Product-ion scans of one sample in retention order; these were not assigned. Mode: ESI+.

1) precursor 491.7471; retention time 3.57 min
++++ (> 50 %):
213.122; 489.287
+++ (20–50 %):
246.167; 488.730; 488.780; 489.229; 490.211
++ (5–20 %):
84.080; 120.084; 129.102; 136.058; 167.082; 199.110; 212.134; 225.095; 230.141; 270.109; 286.071; 305.122; 316.184; 352.941; 405.212; 424.204; 424.223; 448.522; 449.540; 457.133; 490.133

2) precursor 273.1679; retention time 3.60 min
++++ (> 50 %):
84.080; 120.080; 121.082; 129.102
+++ (20–50 %):
84.043; 89.995; 103.055; 141.064; 147.110; 156.073; 187.084; 222.123; 246.184; 247.186
++ (5–20 %):
115.088; 127.087; 141.039; 159.075; 186.100; 197.101; 211.095; 222.023; 229.089; 240.095; 244.161; 250.069; 253.219; 262.189

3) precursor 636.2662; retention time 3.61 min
++++ (> 50 %):
636.262
+++ (20–50 %):
262.105; 570.249
++ (5–20 %):
101.072; 120.078; 129.102; 136.063; 242.102; 245.090; 286.112; 291.124; 318.095; 329.150; 420.162; 464.460; 540.777; 547.206; 548.193; 550.322; 569.751; 600.201; 601.321; 627.755; 627.781; 633.340; 633.668; 633.895; 634.342

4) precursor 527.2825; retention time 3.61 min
++++ (> 50 %):
527.284
+++ (20–50 %):
203.105; 220.143; 308.158; 325.184
++ (5–20 %):
86.096; 101.067; 106.050; 129.102; 136.062; 143.114; 147.075; 183.146; 195.074; 212.107; 226.156; 266.151; 358.207; 393.253; 479.262; 481.248; 489.263; 518.781; 521.775; 524.519; 524.770; 524.963; 525.300

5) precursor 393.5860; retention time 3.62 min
++++ (> 50 %):
136.061
+++ (20–50 %):
348.070
++ (5–20 %):
116.071; 120.078; 134.043; 135.081; 137.062; 165.120; 177.030; 189.092; 197.091; 202.122; 213.129; 215.067; 232.080; 245.116; 250.102; 280.163; 329.140; 330.057; 335.686; 341.111; 349.070; 370.153; 385.009; 388.687; 391.201; 391.945

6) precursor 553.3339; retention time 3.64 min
++++ (> 50 %):
553.334
++ (5–20 %):
84.080; 129.101; 147.113; 169.132; 197.128; 308.159; 343.234
+ (≤ 5 %):
86.098; 120.080; 129.067; 130.086; 147.094; 148.061; 183.113; 198.087; 211.109; 240.100; 246.176; 298.176; 344.240; 379.232; 380.238; 430.712; 469.158; 533.193; 551.220; 551.308

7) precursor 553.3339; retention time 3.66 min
++++ (> 50 %):
553.334
++ (5–20 %):
147.112; 169.132; 197.127; 343.234
+ (≤ 5 %):
84.045; 84.079; 101.068; 129.101; 130.048; 130.085; 170.135; 183.112; 201.126; 211.106; 246.179; 258.109; 302.165; 308.158; 309.162; 325.223; 344.240; 526.998; 527.489; 545.536; 550.324; 551.220; 551.298

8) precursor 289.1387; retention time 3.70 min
++++ (> 50 %):
86.096; 132.101; 289.141
+++ (20–50 %):
88.039; 158.041; 201.121; 243.134; 247.126; 271.131
++ (5–20 %):
111.083; 116.032; 120.078; 129.099; 130.051; 132.080; 155.115; 157.096; 159.049; 183.111; 202.127; 225.123; 231.070; 244.136; 283.784
+ (≤ 5 %):
85.025; 143.119; 151.085; 210.109

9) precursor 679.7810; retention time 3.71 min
++++ (> 50 %):
679.787
+++ (20–50 %):
245.073; 453.223; 613.267
++ (5–20 %):
129.101; 184.107; 201.102; 210.058; 225.098; 235.118; 244.091; 262.104; 284.171; 289.140; 314.131; 354.184; 435.211; 517.255; 521.753; 568.201; 604.245; 613.764; 619.232; 623.594; 651.903; 670.776; 676.330; 677.652

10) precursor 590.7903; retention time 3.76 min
++++ (> 50 %):
173.128; 590.793
+++ (20–50 %):
129.102; 201.125; 373.212; 374.207; 587.339; 587.666; 588.317
++ (5–20 %):
86.095; 147.084; 156.075; 169.099; 214.123; 217.082; 226.151; 276.153; 299.144; 344.092; 346.124; 365.191; 489.187; 491.184; 493.096; 567.316; 587.254; 588.576; 588.986

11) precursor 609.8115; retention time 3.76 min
++++ (> 50 %):
223.107; 609.813
+++ (20–50 %):
86.096; 129.100; 199.110; 213.124; 245.107; 251.107; 465.233
++ (5–20 %):
136.075; 169.099; 172.106; 214.132; 224.111; 226.136; 231.048; 272.157; 284.121; 364.192; 456.138; 509.298; 572.246; 606.253; 606.333; 606.734; 607.217; 607.248; 607.763

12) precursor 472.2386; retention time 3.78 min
++++ (> 50 %):
129.101; 148.059; 344.178; 472.236
+++ (20–50 %):
102.057; 126.053; 156.082; 169.076; 213.128; 233.121; 243.108; 245.107; 247.125; 268.120; 337.196; 349.184; 349.685; 355.692; 369.172; 374.181; 385.216; 385.985; 398.710; 424.188; 425.499; 447.232; 469.716; 469.749

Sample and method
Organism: Mus musculus
MS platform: maXis
Health: autism spectrum disorder model
Study: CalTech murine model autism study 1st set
